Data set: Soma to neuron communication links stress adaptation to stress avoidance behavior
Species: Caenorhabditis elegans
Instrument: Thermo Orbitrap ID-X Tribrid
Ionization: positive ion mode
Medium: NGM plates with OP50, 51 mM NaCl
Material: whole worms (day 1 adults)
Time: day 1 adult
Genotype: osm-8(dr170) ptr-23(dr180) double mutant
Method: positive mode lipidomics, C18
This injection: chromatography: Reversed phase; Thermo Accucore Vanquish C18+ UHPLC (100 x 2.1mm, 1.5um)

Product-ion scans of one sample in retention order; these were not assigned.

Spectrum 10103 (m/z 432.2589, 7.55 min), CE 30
{"mzs": [88.112,144.171,80.026,69.904], "intensities": [100,28,24,22]}

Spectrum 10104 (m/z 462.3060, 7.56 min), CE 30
{"mzs": [88.112,218.243,97.064,99.043,107.009,65.922,96.034,101.059], "intensities": [100,82,80,75,73,70,66,65]}

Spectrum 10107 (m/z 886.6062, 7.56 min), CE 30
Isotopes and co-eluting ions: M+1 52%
{"mzs": [184.073,185.077,184.052], "intensities": [100,8,3]}

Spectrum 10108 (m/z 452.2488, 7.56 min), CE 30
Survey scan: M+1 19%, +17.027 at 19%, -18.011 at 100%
{"mzs": [52.357,135.648,121.341], "intensities": [100,100,87]}

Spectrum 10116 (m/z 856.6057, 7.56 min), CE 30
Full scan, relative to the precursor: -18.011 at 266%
{"mzs": [184.073,761.196,117.101,106.864,90.947,575.228], "intensities": [100,6,5,5,4,4]}

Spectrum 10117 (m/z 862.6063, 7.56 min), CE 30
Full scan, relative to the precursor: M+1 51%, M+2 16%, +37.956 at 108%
{"mzs": [184.073,457.525,119.611,835.453], "intensities": [100,5,5,5]}

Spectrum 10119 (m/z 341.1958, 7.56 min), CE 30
{"mzs": [209.077,253.178,336.046,294.227], "intensities": [100,84,78,67]}

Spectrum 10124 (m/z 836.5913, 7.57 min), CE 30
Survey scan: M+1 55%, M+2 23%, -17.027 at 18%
{"mzs": [184.073], "intensities": [100]}

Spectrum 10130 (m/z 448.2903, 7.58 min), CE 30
{"mzs": [88.112,73.002,195.076,138.985,367.923], "intensities": [100,37,34,33,31]}

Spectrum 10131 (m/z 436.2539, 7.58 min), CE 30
{"mzs": [149.024,355.687,393.800,297.743], "intensities": [100,38,33,32]}

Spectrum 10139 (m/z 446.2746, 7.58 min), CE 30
{"mzs": [88.112,128.032,355.132,97.092,213.063], "intensities": [100,35,35,35,32]}

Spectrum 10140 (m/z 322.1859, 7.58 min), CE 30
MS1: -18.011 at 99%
{"mzs": [158.262,64.376,241.398,267.547], "intensities": [100,94,94,93]}

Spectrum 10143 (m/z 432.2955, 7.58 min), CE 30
{"mzs": [88.112,67.071,145.939,54.906,72.974], "intensities": [100,47,43,43,39]}

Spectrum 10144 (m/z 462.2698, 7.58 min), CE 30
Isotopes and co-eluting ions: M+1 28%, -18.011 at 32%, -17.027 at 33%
{"mzs": [88.043,348.772,250.706,59.609,102.337,59.515,192.259,59.250], "intensities": [100,93,88,77,76,74,73,71]}

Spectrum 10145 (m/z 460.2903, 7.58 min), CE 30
{"mzs": [159.065,88.112,256.143,192.920], "intensities": [100,74,48,41]}

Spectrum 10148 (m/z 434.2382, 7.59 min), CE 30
{"mzs": [99.044,144.939,99.838,78.033], "intensities": [100,84,82,77]}

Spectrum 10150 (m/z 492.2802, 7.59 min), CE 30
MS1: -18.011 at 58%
{"mzs": [363.171,102.127,72.344,61.205,313.548,91.051], "intensities": [100,92,78,75,73,72]}

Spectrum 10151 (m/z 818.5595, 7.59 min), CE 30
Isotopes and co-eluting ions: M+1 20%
{"mzs": [184.073,185.077,186.078,86.096,184.052], "intensities": [100,26,13,6,4]}

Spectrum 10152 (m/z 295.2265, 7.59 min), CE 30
{"mzs": [166.656,68.189,109.101,102.474,150.281], "intensities": [100,91,89,88,82]}

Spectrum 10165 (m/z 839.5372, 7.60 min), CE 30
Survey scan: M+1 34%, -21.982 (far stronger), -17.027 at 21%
{"mzs": [184.073,656.473,146.982,655.468,667.468,185.077,780.470,668.481,184.052,524.317], "intensities": [100,27,25,11,10,8,7,4,4,3]}

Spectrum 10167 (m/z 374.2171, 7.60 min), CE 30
{"mzs": [88.112,152.333,249.363,80.338,330.700,167.734,70.504,61.052], "intensities": [100,98,97,91,91,88,85,83]}

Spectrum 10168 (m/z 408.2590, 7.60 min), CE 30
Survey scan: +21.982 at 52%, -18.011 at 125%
{"mzs": [217.394,168.498,184.923,117.815,81.310,66.485], "intensities": [100,99,98,93,91,81]}

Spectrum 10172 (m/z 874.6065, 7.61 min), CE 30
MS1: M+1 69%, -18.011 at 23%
{"mzs": [184.073,146.981,758.786,159.887,327.991,92.060], "intensities": [100,11,7,6,6,6]}

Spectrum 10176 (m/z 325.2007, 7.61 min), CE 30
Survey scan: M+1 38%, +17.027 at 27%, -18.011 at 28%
{"mzs": [173.952,169.088,205.135,224.766], "intensities": [100,99,97,80]}

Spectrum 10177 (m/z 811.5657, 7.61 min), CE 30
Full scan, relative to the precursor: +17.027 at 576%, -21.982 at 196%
{"mzs": [184.073,185.077,125.553,113.399,306.426,149.383,109.587], "intensities": [100,8,6,6,5,5,5]}

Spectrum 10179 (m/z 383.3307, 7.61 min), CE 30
{"mzs": [383.331,272.542,64.248,320.074,99.549,50.543,122.838,83.333], "intensities": [100,32,31,29,28,26,26,25]}

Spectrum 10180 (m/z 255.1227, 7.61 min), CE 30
{"mzs": [212.016,167.106,110.065,205.009,207.015,211.221,97.926,96.075,209.196,189.127,92.988,58.978,220.980,99.044,111.044,190.111,60.071,90.895,249.156,110.148,121.923,84.105], "intensities": [100,89,85,85,83,81,79,77,77,74,74,72,72,70,69,68,68,68,68,67,67,66]}

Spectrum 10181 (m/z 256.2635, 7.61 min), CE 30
{"mzs": [256.263,111.044,92.793,104.856,74.337], "intensities": [100,31,20,18,17]}

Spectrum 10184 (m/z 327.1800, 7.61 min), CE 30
{"mzs": [101.166,262.298,54.679,281.013,69.576,132.834], "intensities": [100,77,75,75,74,71]}

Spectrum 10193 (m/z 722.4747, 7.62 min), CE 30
{"mzs": [184.074,297.242,581.455,367.859,80.896,317.987], "intensities": [100,94,71,63,58,56]}

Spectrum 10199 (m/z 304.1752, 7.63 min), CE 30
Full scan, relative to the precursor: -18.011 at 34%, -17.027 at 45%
{"mzs": [83.935,185.949,85.050,157.094], "intensities": [100,97,95,90]}

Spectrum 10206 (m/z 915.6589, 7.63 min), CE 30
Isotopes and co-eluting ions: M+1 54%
{"mzs": [184.073,731.486,585.330,340.902,590.636], "intensities": [100,52,49,49,43]}

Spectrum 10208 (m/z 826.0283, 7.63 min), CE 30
{"mzs": [184.073,146.982,643.470,617.457,668.471,767.462,621.494,318.194,667.480], "intensities": [100,19,17,5,5,5,4,3,3]}

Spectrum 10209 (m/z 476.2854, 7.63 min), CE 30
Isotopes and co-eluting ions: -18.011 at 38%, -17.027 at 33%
{"mzs": [79.374,53.508,222.214,138.812,114.050,155.835], "intensities": [100,98,96,91,90,87]}

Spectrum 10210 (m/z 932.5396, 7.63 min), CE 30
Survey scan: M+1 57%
{"mzs": [667.473,146.982,791.468,184.074,850.532,668.462,408.693,119.928,480.842], "intensities": [100,34,32,25,15,13,13,12,11]}

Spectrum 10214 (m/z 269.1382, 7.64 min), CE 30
{"mzs": [61.268,110.576,55.105,128.580,116.755], "intensities": [100,98,95,93,93]}

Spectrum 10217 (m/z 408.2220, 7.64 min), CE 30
{"mzs": [60.411,119.857,61.741], "intensities": [100,88,81]}

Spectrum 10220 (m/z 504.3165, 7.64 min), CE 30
{"mzs": [178.637,298.436,246.359,170.599,61.713], "intensities": [100,94,88,78,78]}

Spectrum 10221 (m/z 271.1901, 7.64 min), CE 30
{"mzs": [143.071,94.006,73.024,153.091,177.796], "intensities": [100,90,85,85,84]}

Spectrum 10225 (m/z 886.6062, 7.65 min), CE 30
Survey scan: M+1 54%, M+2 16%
{"mzs": [184.073,828.548], "intensities": [100,5]}

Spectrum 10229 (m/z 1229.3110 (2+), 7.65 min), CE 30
{"mzs": [184.073,667.471,526.325,524.315,851.547,1077.652,668.482,185.077,1321.891,1159.337,412.489,206.409], "intensities": [100,21,18,17,11,9,9,9,9,8,8,8]}

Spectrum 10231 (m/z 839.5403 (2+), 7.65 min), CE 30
{"mzs": [184.073,667.470,668.474,792.464,185.077,657.477,791.457,524.316,526.329,525.318,851.536,850.530], "intensities": [100,10,8,5,5,5,4,4,4,4,3,3]}

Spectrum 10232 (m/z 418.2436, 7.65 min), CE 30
{"mzs": [81.540,97.065], "intensities": [100,78]}

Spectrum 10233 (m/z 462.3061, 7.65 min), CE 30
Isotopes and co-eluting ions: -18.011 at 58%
{"mzs": [56.106,144.294,79.137,111.413,90.259,73.240,82.308,188.131], "intensities": [100,95,94,93,91,84,83,83]}

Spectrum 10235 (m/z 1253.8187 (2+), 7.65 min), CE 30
{"mzs": [184.073,667.470,791.464,850.533,668.474,526.331,828.555,524.319,851.542,502.748,332.133,185.077,788.135], "intensities": [100,26,16,16,15,12,10,9,9,6,6,6,5]}

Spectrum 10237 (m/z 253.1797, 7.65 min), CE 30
{"mzs": [109.392,128.206,51.994], "intensities": [100,99,87]}

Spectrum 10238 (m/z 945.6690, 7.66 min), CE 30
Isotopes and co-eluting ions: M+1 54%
{"mzs": [184.073,301.013,300.015,524.308,526.329,184.053,828.559,320.093], "intensities": [100,10,8,7,6,6,4,3]}

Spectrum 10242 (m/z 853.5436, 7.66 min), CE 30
{"mzs": [184.073,185.077,670.479,146.981,669.479,668.473], "intensities": [100,10,8,7,4,4]}

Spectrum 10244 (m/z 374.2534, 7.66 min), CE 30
{"mzs": [286.075,88.112,57.096,72.759,99.282,59.273,58.762,276.967,53.286], "intensities": [100,92,83,77,77,77,75,75,74]}

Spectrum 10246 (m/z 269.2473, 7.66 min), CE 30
{"mzs": [180.615,92.419,63.269,113.008], "intensities": [100,98,97,96]}

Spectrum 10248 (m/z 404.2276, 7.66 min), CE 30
{"mzs": [312.074,312.267,88.112,50.070], "intensities": [100,98,82,76]}

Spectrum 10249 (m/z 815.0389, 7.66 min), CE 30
{"mzs": [184.073,86.097,185.076,146.982,667.470,184.052,645.490,617.449,170.058,646.498,133.102,412.453], "intensities": [100,7,6,5,5,5,4,4,4,3,3,3]}

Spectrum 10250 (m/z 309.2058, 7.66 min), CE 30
{"mzs": [52.671,173.499,198.212,61.292,78.494,52.007,53.505], "intensities": [100,84,81,78,77,77,73]}

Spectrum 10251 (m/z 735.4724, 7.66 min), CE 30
{"mzs": [84.081,202.107,166.159,285.184,184.074,723.475,123.117,284.187,723.150,184.171,325.723,367.263,504.392,184.136,352.202,528.330,164.046,92.038,120.055], "intensities": [100,63,54,48,47,44,43,43,42,42,40,40,35,30,30,30,29,28,26]}

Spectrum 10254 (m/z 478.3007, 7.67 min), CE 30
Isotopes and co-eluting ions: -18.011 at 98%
{"mzs": [64.940,140.186,254.244,159.038], "intensities": [100,90,90,82]}

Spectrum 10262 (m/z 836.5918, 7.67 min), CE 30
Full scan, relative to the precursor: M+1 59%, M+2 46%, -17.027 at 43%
{"mzs": [184.073], "intensities": [100]}

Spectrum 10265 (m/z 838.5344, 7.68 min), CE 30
{"mzs": [184.073,655.470,146.982,185.077,779.463,184.052,125.000], "intensities": [100,31,17,8,6,5,3]}

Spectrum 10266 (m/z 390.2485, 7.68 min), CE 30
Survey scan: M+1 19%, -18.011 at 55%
{"mzs": [149.023,167.034,228.012,349.841], "intensities": [100,13,12,11]}

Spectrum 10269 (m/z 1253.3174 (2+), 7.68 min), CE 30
{"mzs": [184.073,667.471,850.540,668.477,526.332,828.555,791.462,851.546,524.315,480.756,478.507,334.533,206.923], "intensities": [100,35,20,17,14,12,11,10,8,7,6,6,6]}

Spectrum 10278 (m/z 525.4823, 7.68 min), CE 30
{"mzs": [133.087,59.128,202.106,159.756,58.026,92.838], "intensities": [100,69,61,56,53,52]}
